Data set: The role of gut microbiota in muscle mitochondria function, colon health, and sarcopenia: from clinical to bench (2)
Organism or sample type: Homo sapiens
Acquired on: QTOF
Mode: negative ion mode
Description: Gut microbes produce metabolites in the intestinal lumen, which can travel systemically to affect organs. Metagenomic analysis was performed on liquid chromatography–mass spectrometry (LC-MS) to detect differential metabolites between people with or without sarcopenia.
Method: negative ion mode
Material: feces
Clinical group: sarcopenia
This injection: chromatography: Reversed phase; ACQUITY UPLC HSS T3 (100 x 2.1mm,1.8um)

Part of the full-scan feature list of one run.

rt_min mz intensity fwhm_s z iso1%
2.28 364.871 1.0e3 3 - -
2.28 285.037 8.5e2 4 - -
2.28 368.883 7.9e2 3 - -
2.28 117.020 4.6e2 69 - -
2.28 288.049 2.7e2 2 - -
2.29 259.082 5.4e2 3 - -
2.29 291.023 3.6e2 2 - -
2.30 282.100 3.4e2 2 - -
2.30 277.089 1.4e3 3 - -
2.30 210.077 1.2e3 4 - -
2.30 304.103 8.3e2 3 - -
2.30 365.971 8.1e2 3 - -
2.30 158.082 8.0e2 3 - -
2.30 323.054 7.2e2 5 - -
2.30 403.946 5.1e2 2 - -
2.30 99.009 4.7e2 3 - -
2.30 411.941 4.1e2 2 - -
2.31 239.059 1.0e3 15 - -
2.31 94.031 7.7e2 5 - -
2.31 401.949 7.0e2 3 - -
2.31 239.093 5.1e2 3 - -
2.31 339.082 4.9e2 5 - -
2.31 367.969 3.9e2 2 - -
2.31 350.072 3.7e2 4 - -
2.32 287.077 1.1e3 4 - -
2.32 209.082 7.3e2 4 - -
2.32 175.062 6.1e2 3 - -
2.33 137.024 1.5e3 4 - -
2.33 110.036 6.2e2 2 - -
2.33 295.092 5.3e2 4 - -
2.33 138.030 4.3e2 2 - -
2.33 393.894 3.7e2 9 - -
2.33 309.046 3.6e2 2 - -
2.34 202.145 3.8e2 2 - -
2.35 253.119 5.1e2 3 - -
2.35 252.088 3.7e2 8 - -
2.35 116.928 3.3e2 4 - -
2.36 231.087 1.5e3 5 - -
2.36 296.077 1.2e3 4 - -
2.36 109.030 7.7e2 3 - -
2.36 317.086 3.4e2 6 - -
2.37 403.122 4.4e2 14 - -
2.37 327.876 4.0e2 2 - -
2.38 93.034 5.5e2 3 - -
2.38 512.125 4.4e2 7 - -
2.38 259.082 3.8e2 2 - -
2.38 201.077 3.6e2 10 - -
2.38 105.019 3.4e2 2 - -
2.39 187.098 8.7e2 3 - -
2.39 323.078 3.8e2 8 - -
2.40 413.108 5.3e2 10 - -
2.40 229.155 5.2e2 3 - -
2.40 248.103 3.5e2 5 - -
2.40 168.031 3.4e2 3 - -
2.40 315.109 3.3e2 2 - -
2.40 81.035 1.1e3 3 - -
2.40 305.892 8.0e2 3 - -
2.40 271.912 7.2e2 3 - -
2.40 251.095 6.5e2 3 - -
2.40 331.117 6.4e2 4 - -
2.40 234.946 4.9e2 2 - -
2.40 215.055 4.6e2 6 - -
2.40 467.096 3.7e2 19 - -
2.40 394.113 3.0e2 3 - -
2.41 269.915 1.3e3 3 - -
2.41 307.888 1.0e3 3 - -
2.41 167.033 8.6e2 3 - -
2.41 181.991 4.6e2 4 - -
2.42 333.062 5.3e2 5 - -
2.42 85.066 4.9e2 4 - -
2.42 383.097 3.9e2 9 - -
2.42 392.146 3.7e2 4 - -
2.42 245.993 3.0e2 2 - -
2.42 495.116 2.9e2 5 - -
2.43 463.142 5.8e2 17 - -
2.43 325.092 4.1e2 11 - -
2.43 185.045 2.9e2 3 - -
2.44 209.046 4.2e2 5 - -
2.45 189.076 1.3e3 3 - -
2.45 187.061 1.1e3 3 - -
2.45 200.030 9.5e2 3 - -
2.45 129.056 7.4e2 9 - -
2.45 623.180 6.5e2 17 - -
2.45 617.240 5.7e2 3 - -
2.45 287.056 4.0e2 5 - -
2.45 213.076 6.3e2 5 - -
2.46 269.066 8.7e2 4 - -
2.46 253.071 7.6e2 4 - -
2.46 251.056 5.6e2 5 - -
2.47 316.067 8.4e2 3 - -
2.47 115.041 3.7e2 5 - -
2.48 450.143 1.4e3 3 - -
2.48 158.082 1.0e3 3 - -
2.48 656.166 8.1e2 13 - -
2.48 375.119 6.1e2 4 - -
2.48 486.120 5.4e2 3 - -
2.48 369.085 5.0e2 2 - -
2.48 181.051 4.0e2 3 - -
2.48 548.112 3.9e2 2 - -
2.48 88.041 3.5e2 3 - -
2.49 99.045 7.2e2 4 - -
2.49 484.202 5.2e2 3 - -
2.49 179.058 5.1e2 2 - -
2.49 513.138 5.1e2 4 - -
2.49 471.123 4.2e2 6 - -
2.49 238.073 4.1e2 4 - -
2.49 396.104 3.8e2 3 - -
2.49 189.858 3.3e2 6 - -
2.49 498.144 8.1e2 5 - -
2.49 361.114 6.9e2 3 - -
2.49 629.148 5.3e2 19 - -
2.49 388.088 4.9e2 5 - -
2.50 424.108 1.3e3 3 1 33
2.50 397.090 7.4e2 3 - -
2.50 339.083 5.1e2 4 - -
2.50 170.884 3.2e2 7 - -
2.50 497.132 3.2e2 2 - -
2.50 421.124 2.9e2 4 - -
2.51 365.135 8.7e2 9 - -
2.51 152.072 4.5e2 2 - -
2.51 524.125 3.3e2 4 - -
2.51 384.934 3.2e2 15 - -
2.51 291.988 3.0e2 11 - -
2.52 258.052 1.0e3 3 - -
2.52 174.020 5.8e2 17 - -
2.52 83.051 4.2e2 2 - -
2.52 295.091 4.0e2 3 - -
2.52 401.110 3.1e2 3 - -
2.52 395.099 3.1e2 4 - -
2.53 172.098 9.2e2 2 - -
2.53 321.064 9.0e2 3 - -
2.53 341.086 2.9e2 5 - -
2.54 188.035 1.1e3 4 - -
2.54 168.066 4.6e2 2 - -
2.54 287.077 4.6e2 6 - -
2.54 199.061 7.8e2 3 - -
2.54 247.072 6.4e2 3 - -
2.54 437.108 5.4e2 3 - -
2.54 433.133 4.0e2 5 - -
2.54 227.056 3.0e2 3 - -
2.56 369.084 6.2e2 3 - -
2.56 453.198 3.8e2 2 - -
2.56 223.062 3.4e2 3 - -
2.57 241.098 1.2e3 3 - -
2.57 333.108 9.5e2 4 - -
2.57 351.075 9.3e2 3 - -
2.57 315.099 6.2e2 4 - -
2.57 243.078 5.3e2 3 - -
2.57 378.094 5.1e2 2 - -
2.57 227.084 4.0e2 2 - -
2.57 232.974 3.4e2 4 - -
2.57 199.088 3.2e2 3 - -
2.57 484.203 3.1e2 3 - -
2.58 396.104 6.7e2 2 - -
2.58 259.166 4.8e2 2 - -
2.58 271.109 4.5e2 3 - -
2.58 431.076 4.2e2 2 - -
2.59 335.123 4.3e2 5 - -
2.59 505.153 3.0e2 8 - -
2.59 94.031 2.9e2 5 - -
2.59 324.022 4.0e2 2 - -
2.59 397.110 3.0e2 7 - -
2.60 189.077 1.4e3 3 - -
2.60 195.069 7.2e2 4 - -
2.60 283.129 6.0e2 4 - -
2.60 223.841 2.7e2 3 - -
2.61 208.098 5.0e2 2 - -
2.61 209.047 4.0e2 4 - -
2.61 673.137 3.8e2 3 - -
2.61 393.894 2.9e2 5 - -
2.62 229.071 6.2e2 5 - -
2.62 375.131 5.2e2 2 - -
2.62 449.128 4.8e2 2 - -
2.62 378.918 3.9e2 27 - -
2.63 239.053 6.4e2 4 - -
2.63 225.076 5.0e2 3 - -
2.63 243.171 3.7e2 2 - -
2.63 124.892 3.1e2 3 - -
2.64 91.040 5.9e2 2 - -
2.64 297.066 5.1e2 2 - -
2.64 59.015 4.8e2 5 - -
2.64 323.078 4.6e2 5 - -
2.64 311.076 3.1e2 5 - -
2.64 353.087 4.2e2 9 - -
2.64 187.061 3.3e2 3 - -
2.64 145.862 3.1e2 2 - -
2.64 185.082 3.0e2 3 - -
2.65 355.103 3.2e2 3 - -
2.65 299.076 3.2e2 4 - -
2.65 189.857 3.0e2 3 - -
2.65 165.912 2.8e2 6 - -
2.66 407.108 7.3e2 5 - -
2.66 435.129 6.6e2 5 - -
2.66 101.025 4.6e2 7 - -
2.66 295.083 3.3e2 6 - -
2.67 249.087 7.9e2 3 - -
2.67 182.083 7.4e2 4 - -
2.67 211.064 5.6e2 6 - -
2.68 210.077 1.6e3 4 - -
2.68 224.056 1.1e3 4 - -
2.68 166.088 5.8e2 3 - -
2.69 242.067 5.7e2 2 - -
2.69 167.071 4.1e2 3 - -
2.69 337.102 3.7e2 3 - -
2.69 233.103 3.4e2 3 - -
2.69 494.114 8.8e2 23 - -
2.69 215.083 8.5e2 5 - -
2.69 199.061 2.9e2 3 - -
2.70 169.077 8.0e2 4 - -
2.71 259.072 6.8e2 5 - -
2.72 145.051 1.1e3 3 - -
2.72 101.061 5.7e2 3 - -
2.72 239.102 3.4e2 2 - -
2.72 116.929 3.0e2 11 - -
2.73 455.116 3.8e2 3 - -
2.73 399.039 3.6e2 4 - -
2.73 453.101 2.8e2 2 - -
2.74 225.043 4.3e2 3 - -
2.74 213.076 4.9e2 2 - -
2.74 325.048 4.9e2 3 - -
2.74 225.928 4.1e2 28 - -
2.75 196.061 9.2e2 3 - -
2.75 290.072 7.9e2 4 - -
2.75 221.048 5.8e2 5 - -
2.75 276.098 4.2e2 2 - -
2.75 189.858 3.0e2 5 - -
2.75 124.891 2.9e2 4 - -
2.76 94.030 1.2e3 3 - -
2.76 203.092 6.2e2 7 - -
2.76 185.082 3.4e2 4 - -
2.77 170.884 4.1e2 23 - -
2.77 220.061 3.8e2 3 - -
2.77 251.056 2.9e2 3 - -
2.78 243.171 4.5e2 2 - -
2.78 421.113 3.6e2 3 - -
2.79 257.150 8.1e2 3 - -
2.79 299.076 4.8e2 2 - -
2.79 461.129 1.1e3 7 - -
2.79 463.144 9.5e2 7 - -
2.79 137.061 4.7e2 2 - -
2.79 181.050 3.7e2 2 - -
2.80 276.054 8.8e2 5 - -
2.80 287.056 7.8e2 7 - -
2.80 232.975 3.1e2 11 - -
2.81 121.030 1.2e3 5 - -
2.81 194.045 7.2e2 3 - -
2.81 365.134 6.6e2 3 - -
2.81 223.064 4.3e2 4 - -
2.81 59.015 3.2e2 3 - -
2.82 165.020 7.7e2 6 - -
2.82 285.040 6.2e2 7 - -
2.82 273.044 5.8e2 3 - -
2.82 333.061 5.7e2 5 - -
2.82 208.062 5.4e2 2 - -
2.82 331.045 4.2e2 5 - -
2.82 241.051 4.2e2 7 - -
2.82 322.094 4.0e2 2 - -
2.83 459.149 9.2e2 3 - -
2.84 101.061 1.2e3 3 - -
2.84 227.056 7.1e2 3 - -
2.84 213.076 3.8e2 2 - -
2.84 269.914 3.4e2 3 - -
2.84 239.056 3.3e2 7 - -
2.84 224.056 9.4e2 4 - -
2.84 155.072 6.5e2 4 - -
2.84 413.107 2.8e2 5 - -
2.85 245.093 8.0e2 3 - -
2.85 111.082 7.0e2 3 - -
2.85 440.180 4.4e2 3 - -
2.85 80.966 3.1e2 8 - -
2.86 201.077 5.6e2 3 - -
2.86 123.033 4.9e2 2 - -
2.86 243.171 4.8e2 3 - -
2.86 671.124 3.7e2 2 - -
2.86 352.068 3.2e2 2 - -
2.87 233.102 4.9e2 3 - -
2.87 222.952 3.0e2 5 - -
2.87 237.079 2.9e2 3 - -
2.88 254.053 4.4e2 4 - -
2.88 259.816 4.3e2 35 - -
2.88 113.062 4.1e2 4 - -
2.89 171.066 4.4e2 2 - -
2.89 361.094 3.5e2 5 - -
2.89 433.114 3.0e2 4 - -
2.89 981.014 3.0e2 4 - -
2.89 223.840 2.7e2 5 - -
2.90 320.124 5.2e2 5 - -
2.91 393.893 3.8e2 15 - -
2.91 323.076 3.1e2 8 - -
2.92 356.124 5.9e2 3 - -
2.92 567.171 5.9e2 4 - -
2.92 547.164 5.3e2 14 - -
2.93 232.119 7.5e2 2 - -
2.93 209.949 3.6e2 29 - -
2.94 215.083 1.4e3 3 - -
2.94 146.083 6.2e2 2 - -
2.94 299.124 5.1e2 3 - -
2.94 216.034 3.9e2 3 - -
2.94 261.087 3.5e2 6 - -
2.94 145.087 3.4e2 4 - -
2.94 435.129 3.2e2 8 - -
2.94 691.207 9.4e2 18 - -
2.94 230.140 4.6e2 2 - -
2.95 370.881 4.9e2 2 - -
2.95 144.045 4.5e2 2 - -
2.95 411.084 4.2e2 2 - -
2.95 239.056 3.5e2 3 - -
2.96 366.887 1.5e3 3 - -
2.96 368.883 1.4e3 3 - -
2.96 188.035 1.1e3 2 - -
2.96 251.030 1.0e3 3 - -
2.96 147.033 9.0e2 3 - -
2.96 269.041 6.5e2 2 - -
2.96 161.045 6.4e2 3 - -
2.96 134.062 5.7e2 2 - -
2.96 137.025 4.4e2 15 - -
2.96 117.020 4.3e2 14 - -
2.96 263.057 3.0e2 2 - -
2.97 319.082 5.3e2 5 - -
2.97 692.210 3.7e2 12 - -
2.97 384.934 3.7e2 16 - -
2.98 201.077 1.5e3 3 - -
2.98 267.097 4.5e2 4 - -
2.99 236.093 4.2e2 2 - -
2.99 172.098 1.4e3 3 - -
2.99 265.074 6.5e2 5 - -
2.99 225.076 6.0e2 3 - -
2.99 613.174 3.8e2 13 - -
2.99 493.133 2.8e2 3 - -
3.00 167.071 4.0e2 2 - -
3.01 363.072 9.2e2 4 - -
3.01 169.050 5.2e2 2 - -
3.01 243.171 4.4e2 3 - -
3.02 235.061 9.4e2 3 - -
3.02 267.134 6.4e2 2 - -
3.02 455.098 3.2e2 6 - -
3.02 222.952 2.9e2 4 - -
3.02 129.056 2.8e2 4 - -
3.03 244.029 8.7e2 4 - -
3.03 233.085 6.1e2 3 - -
3.03 410.108 3.2e2 4 - -
3.03 592.150 3.2e2 3 - -
3.04 223.109 9.2e2 2 - -
3.04 347.917 7.3e2 3 - -
3.04 268.060 6.2e2 3 - -
3.04 82.071 5.5e2 2 - -
3.04 347.115 4.8e2 8 - -
3.04 127.871 4.2e2 53 - -
3.04 201.113 3.2e2 5 - -
3.04 182.076 1.4e3 3 - -
3.04 203.092 1.3e3 3 - -
3.04 365.127 7.7e2 3 - -
3.04 303.031 4.0e2 2 - -
3.04 395.134 3.7e2 6 - -
3.04 459.148 3.0e2 4 - -
3.05 341.068 6.2e2 4 - -
3.06 243.124 5.2e2 6 - -
3.07 437.108 8.6e2 4 - -
3.07 155.072 5.5e2 3 - -
3.07 345.100 3.2e2 3 - -
3.08 363.118 1.3e3 3 1 24
3.08 271.094 8.5e2 8 - -
3.08 116.051 3.4e2 2 - -
3.08 289.071 1.3e3 3 - -
3.08 97.066 7.4e2 3 - -
3.08 267.065 5.9e2 5 - -
3.08 637.175 4.9e2 23 - -
3.08 359.076 4.8e2 20 - -
3.08 357.061 4.1e2 6 - -
3.08 259.117 4.0e2 6 - -
3.08 117.020 3.7e2 9 - -
3.08 422.071 3.4e2 3 - -
3.08 349.139 3.3e2 2 - -
3.09 245.034 6.2e2 5 - -
3.09 227.092 4.6e2 8 - -
3.09 115.077 3.5e2 2 - -
3.10 291.088 3.6e2 2 - -
3.11 252.087 5.4e2 6 - -
3.11 421.020 4.3e2 2 - -
3.11 557.149 4.2e2 17 - -
3.11 151.040 4.1e2 2 - -
3.12 421.113 6.6e2 4 - -
3.12 189.858 3.4e2 6 - -
3.13 131.071 3.6e2 4 - -
3.13 319.082 3.6e2 3 - -
3.13 532.171 3.5e2 4 - -
3.13 323.078 3.0e2 6 - -
3.13 254.054 1.0e3 5 - -
3.13 379.103 4.4e2 5 - -
3.13 209.949 4.2e2 16 - -
3.13 170.884 3.9e2 18 - -
3.14 530.158 9.2e2 11 - -
3.14 378.917 3.7e2 22 - -
3.14 485.165 3.5e2 8 - -
3.14 165.020 3.0e2 9 - -
3.14 222.952 3.0e2 8 - -
3.15 225.077 4.0e2 3 - -
3.16 255.088 7.7e2 3 - -
3.16 627.122 4.0e2 10 - -
3.17 105.019 1.0e3 3 - -
